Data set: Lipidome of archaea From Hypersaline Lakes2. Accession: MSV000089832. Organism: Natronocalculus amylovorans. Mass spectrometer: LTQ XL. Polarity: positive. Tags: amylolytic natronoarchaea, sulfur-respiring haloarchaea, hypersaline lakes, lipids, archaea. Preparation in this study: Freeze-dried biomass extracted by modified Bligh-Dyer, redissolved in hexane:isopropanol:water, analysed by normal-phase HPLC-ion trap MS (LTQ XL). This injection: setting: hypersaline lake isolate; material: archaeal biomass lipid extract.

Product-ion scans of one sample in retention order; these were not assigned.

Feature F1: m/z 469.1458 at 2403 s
strong (>30%): 248.977 251.002 383.971 430.904 431.845 450.997
medium (5-30%): 272.848 283.170 338.150 385.059 412.831 421.876 432.812 448.884 449.967 452.000 453.030 467.085

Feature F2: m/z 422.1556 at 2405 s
strong (>30%): 360.944 402.857 420.037 422.151
medium (5-30%): 86.041 167.048 209.087 239.080 275.758 362.056 363.053 373.871 374.890 376.048 384.773 387.089 404.010 405.041

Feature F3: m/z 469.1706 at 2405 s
strong (>30%): 249.068 250.928 384.033 430.834 431.857 451.049 467.022
medium (5-30%): 272.912 283.098 338.218 385.029 412.868 421.843 432.878 448.770 450.039 452.036 453.016

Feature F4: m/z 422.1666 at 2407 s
strong (>30%): 360.974 420.117
medium (5-30%): 85.939 208.840 239.106 303.023 361.976 362.971 374.706 375.981 384.973 385.936 392.031 402.069 402.949 404.213 405.049 405.981

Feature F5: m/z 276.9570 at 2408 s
strong (>30%): 217.093
medium (5-30%): 231.038 258.880 274.899
weak (<5%): 198.763 249.171

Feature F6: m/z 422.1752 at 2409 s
strong (>30%): 360.984 404.937 420.017
medium (5-30%): 208.986 239.054 361.795 362.765 375.053 376.076 376.876 384.975 403.010 403.879
weak (<5%): 166.990 252.764 335.050 359.322 373.972

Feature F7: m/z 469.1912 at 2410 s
strong (>30%): 248.997 250.881 384.011 430.893 431.906 432.857 449.018 451.005 467.074
medium (5-30%): 272.865 338.060 383.410 385.073 412.889 422.905 450.233 451.976 453.043

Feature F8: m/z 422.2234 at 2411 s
strong (>30%): 403.047 404.981 420.020
medium (5-30%): 239.054 240.181 360.991 361.924 363.071 376.020 384.952 387.070 402.188 403.985
weak (<5%): 166.979 208.899 336.236 360.020 405.872

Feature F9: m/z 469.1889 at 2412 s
strong (>30%): 248.974 250.950 383.980 430.878 431.899 432.933 451.016
medium (5-30%): 385.111 406.919 412.956 414.948 421.803 423.003 448.923 449.885 452.094 453.041 467.070

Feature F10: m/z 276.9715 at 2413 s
strong (>30%): 216.928
medium (5-30%): 198.808
weak (<5%): 259.133

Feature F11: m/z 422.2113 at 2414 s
strong (>30%): 405.079 420.029
medium (5-30%): 86.092 239.117 360.983 361.846 363.023 376.049 377.935 403.086 403.988 406.122
weak (<5%): 166.881 353.022 377.048 379.961 384.888 402.299

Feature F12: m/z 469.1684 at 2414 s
strong (>30%): 249.025 250.899 384.080 430.807 431.890 432.936 448.899 451.085
medium (5-30%): 272.883 338.301 385.064 412.851 421.897 422.938 449.891 451.988 452.923 466.987

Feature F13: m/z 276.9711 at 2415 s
strong (>30%): 216.932 258.960
weak (<5%): 231.080

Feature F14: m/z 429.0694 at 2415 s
strong (>30%): 383.969
medium (5-30%): 234.944 336.121 338.177 355.935 366.116 382.125 385.037 408.983 411.054 411.819 412.961 426.943
weak (<5%): 268.961 337.169 339.266 381.443 410.001

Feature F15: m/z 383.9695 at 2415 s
strong (>30%): 338.205
medium (5-30%): 336.142 337.152 339.250

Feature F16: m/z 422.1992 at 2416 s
strong (>30%): 360.896 403.102 405.057 420.034
medium (5-30%): 86.103 166.941 171.216 238.996 275.297 361.849 363.033 374.825 376.089 377.032 385.019 387.144 403.897
weak (<5%): 335.114

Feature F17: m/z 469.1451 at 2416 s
strong (>30%): 248.947 250.980 384.006 430.830 431.925 432.897 448.864 451.043 466.974
medium (5-30%): 272.885 385.086 412.780 421.018 421.946 423.076 450.024 452.013 453.095

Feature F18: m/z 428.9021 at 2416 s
strong (>30%): 383.961
medium (5-30%): 235.029 336.055 338.228 366.091 381.970 384.985 408.858 411.123 411.933 426.900
weak (<5%): 269.056 337.110 339.197 355.233 356.201 409.893 412.978

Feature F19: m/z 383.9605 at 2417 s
strong (>30%): 338.177
medium (5-30%): 336.135 339.181

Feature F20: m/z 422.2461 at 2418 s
strong (>30%): 420.076
medium (5-30%): 239.068 360.977 361.753 362.859 375.106 376.126 377.066 385.152 402.438 403.133 404.245 405.055
weak (<5%): 150.888 223.165 302.054 359.775 386.987

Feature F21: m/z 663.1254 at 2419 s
strong (>30%): 607.069
medium (5-30%): 551.077 608.141
weak (<5%): 552.133

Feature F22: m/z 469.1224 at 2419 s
strong (>30%): 248.962 250.821 383.994 430.930 431.847 448.906 451.031
medium (5-30%): 273.004 283.201 385.117 412.964 423.848 432.813 450.185 451.985 452.991 467.102
weak (<5%): 420.845

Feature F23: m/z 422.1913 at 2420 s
strong (>30%): 360.915 420.120
medium (5-30%): 235.033 239.066 274.875 332.917 335.042 361.921 362.954 376.260 387.021 402.266 402.974 403.914 405.086
weak (<5%): 149.023 167.006 302.074

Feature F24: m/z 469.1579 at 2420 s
strong (>30%): 249.063 250.821 384.019 430.886 431.812 432.837 450.953 467.054
medium (5-30%): 272.827 385.183 412.908 413.895 421.856 422.946 448.781 449.846 451.990 453.014

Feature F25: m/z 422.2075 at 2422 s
strong (>30%): 405.025 420.007
medium (5-30%): 86.106 208.986 239.064 360.998 361.843 362.950 375.087 376.033 377.134 385.147 403.185 404.016
weak (<5%): 171.074 313.113 359.904 405.902

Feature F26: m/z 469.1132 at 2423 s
strong (>30%): 249.127 250.853 384.054 430.886 431.855 432.898 451.093
medium (5-30%): 272.960 338.279 384.972 412.767 421.941 422.919 448.843 449.860 452.093 452.932 466.999

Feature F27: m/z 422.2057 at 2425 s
strong (>30%): 360.903 419.972
medium (5-30%): 206.957 209.064 238.997 336.702 359.736 361.885 363.005 375.000 376.136 384.737 387.029 403.176 403.883 404.485 405.094 405.842

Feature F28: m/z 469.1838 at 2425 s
strong (>30%): 249.037 250.903 384.064 430.836 431.860 432.876 448.756 451.025 467.015
medium (5-30%): 272.953 385.067 406.889 413.001 421.852 423.077 449.872 452.073 453.009

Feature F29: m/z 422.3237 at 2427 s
strong (>30%): 420.088
medium (5-30%): 234.962 239.084 336.354 360.936 361.953 362.999 375.890 376.858 385.662 387.096 402.671 403.281 404.303 405.220 406.155
weak (<5%): 333.813 412.695

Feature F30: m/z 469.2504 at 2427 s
strong (>30%): 248.992 250.925 383.958 430.921 431.915 432.781 450.928
medium (5-30%): 272.790 385.135 407.144 414.961 421.838 422.768 448.868 449.929 451.987 453.028 467.060
